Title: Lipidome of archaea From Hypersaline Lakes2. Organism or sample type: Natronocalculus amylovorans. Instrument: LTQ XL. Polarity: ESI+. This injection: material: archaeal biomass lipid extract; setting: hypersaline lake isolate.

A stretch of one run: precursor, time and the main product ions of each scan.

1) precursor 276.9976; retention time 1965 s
275.184 3
259.030 6
216.882 100
215.063 10
199.059 16

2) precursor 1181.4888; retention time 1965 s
1178.925 31
1165.254 21
1163.442 35
1146.584 23
1091.012 20
1081.120 17
968.421 30
898.315 23
889.539 26
844.577 25
796.888 18
639.138 100
619.075 38
617.241 46
606.923 18
533.270 17
407.196 67
406.098 69

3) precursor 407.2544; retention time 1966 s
405.226 2
362.150 4
361.115 26
360.166 100

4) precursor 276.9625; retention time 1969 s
258.907 24
217.015 100
215.882 5
198.881 3

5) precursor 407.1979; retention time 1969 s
362.162 3
361.108 26
360.174 100

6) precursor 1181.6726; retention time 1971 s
1179.361 10
1164.287 9
1163.149 19
1156.679 4
1151.487 4
1132.495 5
1043.458 4
997.716 4
988.238 6
967.318 12
825.465 5
798.421 5
639.056 100
637.291 4
619.101 9
616.985 23
406.278 11
362.693 8

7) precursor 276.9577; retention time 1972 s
276.958 10
259.017 10
235.001 4
231.139 3
217.039 100
199.019 17
95.110 5

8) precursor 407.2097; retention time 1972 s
362.170 4
361.128 29
360.130 100

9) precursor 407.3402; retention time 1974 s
388.885 2
362.177 3
361.207 29
360.122 100

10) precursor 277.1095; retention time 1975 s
274.918 2
259.201 6
256.918 7
231.072 9
219.211 5
217.052 100
214.867 6
198.998 13
139.023 3
123.992 3

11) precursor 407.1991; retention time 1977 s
405.261 2
362.134 4
361.081 29
360.126 100

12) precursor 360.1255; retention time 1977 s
342.924 56
317.949 12
314.935 16
305.059 58
304.246 100
301.753 18
226.822 9
191.176 18

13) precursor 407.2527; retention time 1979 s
388.938 2
362.183 4
361.140 25
360.195 100

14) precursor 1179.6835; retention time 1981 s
1177.726 11
1161.577 27
1160.394 8
1150.835 9
1143.341 18
1125.107 7
1114.991 6
1109.466 6
1093.174 7
1089.452 6
967.335 56
937.863 9
936.994 10
849.160 11
618.044 21
617.020 100
615.290 8
454.947 7

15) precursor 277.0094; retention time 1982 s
258.973 14
217.026 100
199.175 13
163.148 4
121.122 8
95.049 4

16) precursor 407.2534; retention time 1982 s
362.230 3
361.154 27
360.166 100

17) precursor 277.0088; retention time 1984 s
275.229 3
259.061 9
234.979 3
217.045 100
214.973 2
199.077 11

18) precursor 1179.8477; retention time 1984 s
1177.251 48
1162.363 31
1161.636 30
1160.271 24
1155.322 19
1144.252 19
968.441 40
967.365 86
965.442 22
637.047 19
618.176 35
617.005 100
615.399 30
515.518 22
406.145 21
362.996 19
342.147 31
341.028 30

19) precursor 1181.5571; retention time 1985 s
1164.492 10
1163.083 21
1145.438 13
968.251 8
967.351 15
935.526 4
909.354 14
907.131 4
889.083 3
797.148 7
639.000 100
637.151 33
619.115 24
618.038 7
617.040 27
406.325 4
363.013 25
341.021 14

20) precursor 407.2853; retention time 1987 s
362.122 4
361.165 25
360.231 100

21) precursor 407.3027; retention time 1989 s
388.897 2
362.171 3
361.178 27
360.190 100

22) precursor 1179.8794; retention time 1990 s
1177.615 11
1162.363 11
1161.469 21
1144.152 15
968.397 31
967.206 53
906.942 30
887.648 13
886.909 17
637.178 73
635.039 12
618.027 24
617.045 100
615.098 17
614.484 47
362.953 62
341.815 10
340.796 54

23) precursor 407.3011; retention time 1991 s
362.226 3
361.202 27
360.132 100

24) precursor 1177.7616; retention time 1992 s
1176.259 35
1175.646 55
1160.587 100
1148.830 25
1143.249 30
1140.478 39
1120.809 22
1101.202 28
1084.909 28
1050.713 23
1028.571 23
967.255 61
916.431 27
907.299 26
793.249 41
615.187 82
452.977 31
341.039 31

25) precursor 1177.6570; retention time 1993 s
1175.504 61
1159.837 32
1158.000 36
1149.961 40
1142.445 57
1035.508 52
1007.588 29
966.442 34
957.993 42
956.507 33
941.801 28
923.468 30
888.458 31
792.264 30
675.149 36
635.246 27
614.953 100
340.685 64

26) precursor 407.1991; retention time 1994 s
389.021 2
362.174 4
361.167 27
360.170 100

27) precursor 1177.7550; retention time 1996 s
1175.170 100
1158.318 54
1143.471 21
1141.393 54
1122.251 30
1117.349 17
1097.113 20
1082.296 32
895.602 29
890.583 17
802.284 18
775.102 22
685.006 17
615.784 17
614.671 75
364.017 30
340.930 43
248.960 17

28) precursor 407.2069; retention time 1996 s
362.231 3
361.204 28
360.109 100

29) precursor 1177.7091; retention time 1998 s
1175.393 39
1159.358 13
1145.903 12
1141.762 13
1120.292 11
963.395 15
940.693 35
909.755 10
884.882 16
753.349 16
701.384 16
661.175 11
653.326 14
645.726 18
615.128 18
614.430 34
613.047 16
340.881 100

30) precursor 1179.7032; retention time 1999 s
968.312 6
967.278 9
909.158 10
907.206 25
887.005 4
797.072 4
636.972 100
618.074 8
617.012 38
615.013 19
614.321 13
362.893 52
341.881 4
340.996 57
340.345 8
322.990 7
304.974 4
270.980 5

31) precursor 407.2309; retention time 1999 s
362.192 4
361.067 25
360.155 100

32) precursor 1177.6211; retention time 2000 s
1175.426 15
1161.102 15
1159.722 13
1158.707 11
1143.606 19
1141.428 13
1140.488 10
1104.943 20
1098.722 12
1081.248 12
937.332 8
820.682 7
621.092 8
614.703 68
369.050 8
340.903 100
304.876 8
248.836 8

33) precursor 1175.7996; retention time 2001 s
1174.050 100
1159.343 21
1156.659 31
1155.260 50
1138.870 29
1128.179 37
1106.318 16
1099.100 18
1064.190 23
981.969 23
967.180 20
962.804 48
961.516 28
855.217 17
792.398 28
477.355 34
416.915 39
323.009 16

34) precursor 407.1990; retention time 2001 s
362.096 4
361.149 21
360.212 100

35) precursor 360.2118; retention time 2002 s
342.870 100
341.421 17
319.038 78
315.197 15
304.979 48
282.880 20
276.824 54
276.192 28
210.036 19
132.997 13

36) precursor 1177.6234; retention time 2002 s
1175.630 29
1159.698 16
1157.514 15
1141.344 13
1140.390 11
1117.663 9
1077.383 7
973.649 7
951.069 10
920.664 6
884.289 10
839.560 7
614.843 19
562.218 8
342.037 11
340.945 100
323.006 7
304.863 15

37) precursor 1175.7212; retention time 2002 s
1173.243 100
1156.828 86
1155.796 38
1147.751 31
1138.659 85
1131.164 39
1106.120 33
1095.454 36
1090.667 62
1043.411 34
1034.986 34
981.216 33
962.257 43
915.230 35
856.467 42
681.267 39
511.705 34
378.226 32

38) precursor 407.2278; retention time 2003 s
362.165 3
361.217 26
360.164 100

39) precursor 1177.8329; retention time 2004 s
1175.227 11
1161.599 7
1158.677 10
1142.159 6
1133.049 8
1132.288 12
1019.483 7
883.901 8
635.031 8
615.521 18
614.591 94
613.113 5
564.229 5
341.993 9
340.999 100
322.761 15
308.835 7
304.855 11

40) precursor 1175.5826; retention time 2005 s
1173.815 42
1159.653 28
1157.172 50
1156.346 52
1155.394 100
1138.349 27
1124.248 42
1122.632 47
1114.296 39
1103.259 35
1084.137 31
1011.225 19
982.201 20
919.470 50
888.687 19
692.310 38
645.490 27
411.283 19

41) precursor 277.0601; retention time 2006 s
277.061 25
258.919 6
231.119 3
216.991 100
215.051 11
199.128 9
191.119 5

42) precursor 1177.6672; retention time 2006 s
1175.171 5
1161.225 5
1159.199 12
1153.381 5
1023.189 8
961.369 5
885.394 5
884.603 4
687.626 4
635.262 6
614.864 53
614.065 31
341.944 7
340.820 100
322.799 11
308.711 16
304.854 15
248.933 8

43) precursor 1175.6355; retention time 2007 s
1173.655 100
1172.954 32
1158.903 40
1157.216 33
1145.589 27
1138.497 59
1137.399 29
1132.694 22
1130.252 22
1116.204 30
1113.362 26
1096.593 29
1043.278 20
963.448 18
961.358 30
848.188 21
825.048 17
793.440 17

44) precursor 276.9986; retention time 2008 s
259.139 18
235.203 8
216.968 100
214.994 8
199.106 6
104.934 6

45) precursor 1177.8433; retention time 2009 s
1175.317 4
1160.735 2
1160.085 3
885.906 4
884.569 3
635.167 3
615.684 15
614.423 35
362.921 7
341.940 7
340.843 100
322.925 6
304.960 7
249.016 2

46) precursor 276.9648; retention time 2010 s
259.169 3
216.999 100
214.935 13
199.007 7
134.928 3

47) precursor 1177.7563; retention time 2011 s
886.129 2
885.062 2
884.385 3
615.756 11
614.767 41
613.815 6
341.816 6
341.021 100
322.834 8
304.894 5
248.891 4

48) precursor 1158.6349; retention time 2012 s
1156.575 27
1141.934 29
1140.940 26
1139.585 42
1138.530 20
1134.087 40
1122.587 15
1104.644 25
1103.647 13
1097.493 13
1088.845 12
1070.303 13
946.533 16
945.378 100
770.403 8
685.401 14
406.286 16
361.252 34

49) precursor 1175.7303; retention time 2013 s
1173.287 27
1156.520 100
1141.170 38
1140.472 25
1117.424 46
1114.145 24
962.190 61
961.375 58
935.865 28
889.559 39
869.247 30
791.175 26
780.614 30
692.243 27
523.444 43
370.057 30
340.852 24
248.814 23

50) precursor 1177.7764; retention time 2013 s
1176.129 2
1175.498 2
1158.776 5
1079.242 3
884.589 5
635.014 3
615.720 14
614.686 53
614.064 8
362.955 4
341.891 6
340.871 100
322.882 9
308.879 3
304.869 7
249.004 3

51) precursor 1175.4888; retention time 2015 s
1173.032 100
1136.493 25
1135.447 48
1122.541 23
1107.214 23
1105.167 58
1042.794 50
970.190 33
961.412 21
910.732 22
870.022 42
757.571 59
753.046 34
740.232 26
621.123 26
562.287 28
360.004 25
340.911 45

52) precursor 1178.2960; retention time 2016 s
1160.238 2
885.690 3
884.746 3
635.111 10
615.762 18
614.772 43
613.916 7
612.482 3
362.876 11
341.876 7
340.891 100
322.918 7
305.007 7
290.960 3
248.922 4

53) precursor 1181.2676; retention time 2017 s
909.255 3
908.101 10
907.031 27
638.062 16
636.972 100
635.054 5
363.983 3
362.906 74
340.839 2
270.901 4

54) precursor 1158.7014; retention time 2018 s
1156.485 67
1142.456 23
1141.075 60
1130.138 20
1121.093 22
1110.962 27
1059.379 30
1051.274 20
973.564 48
946.440 60
945.568 100
894.879 28
665.444 43
660.957 19
407.181 32
406.123 78
368.268 22
328.717 23

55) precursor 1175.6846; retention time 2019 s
1173.323 41
1166.679 39
1158.085 48
1157.074 33
1137.746 34
1117.980 29
1116.430 42
1105.220 71
1095.698 41
979.491 43
970.565 31
930.741 27
894.709 100
562.709 61
476.291 54
468.379 45
401.199 26
304.938 66

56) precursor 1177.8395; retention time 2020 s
1158.735 2
884.546 4
635.067 8
615.785 12
614.809 31
614.184 25
362.825 7
341.904 8
340.820 100
322.908 9
309.024 4
304.992 9
290.992 2
248.983 6

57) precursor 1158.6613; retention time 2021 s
1156.035 74
1144.395 100
1141.401 37
1140.356 25
1139.365 70
1130.417 25
1122.637 61
1106.116 47
1097.327 27
1005.668 40
946.325 55
945.577 59
929.052 25
833.428 29
807.367 25
773.262 37
406.204 82
350.173 27

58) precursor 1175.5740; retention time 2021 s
1173.294 56
1158.850 47
1157.232 65
1155.493 41
1140.254 25
1138.697 23
1129.657 38
1116.494 28
1106.258 72
1105.335 100
998.597 29
965.039 22
902.537 25
819.211 19
788.990 24
562.237 35
340.738 19
323.104 22

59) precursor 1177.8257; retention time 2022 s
1158.376 5
907.053 5
884.377 4
635.175 8
615.789 11
614.617 46
613.801 7
363.005 7
341.999 3
340.812 100
322.803 11
308.814 3
304.873 6
291.070 2
248.928 3

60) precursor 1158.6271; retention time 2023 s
1156.187 99
1139.341 89
1124.160 58
1122.938 91
1104.573 49
1069.986 58
1047.535 55
1037.932 42
1004.215 53
993.896 46
934.458 50
911.680 42
819.345 79
788.179 46
407.299 69
406.237 100
368.452 61
359.983 52
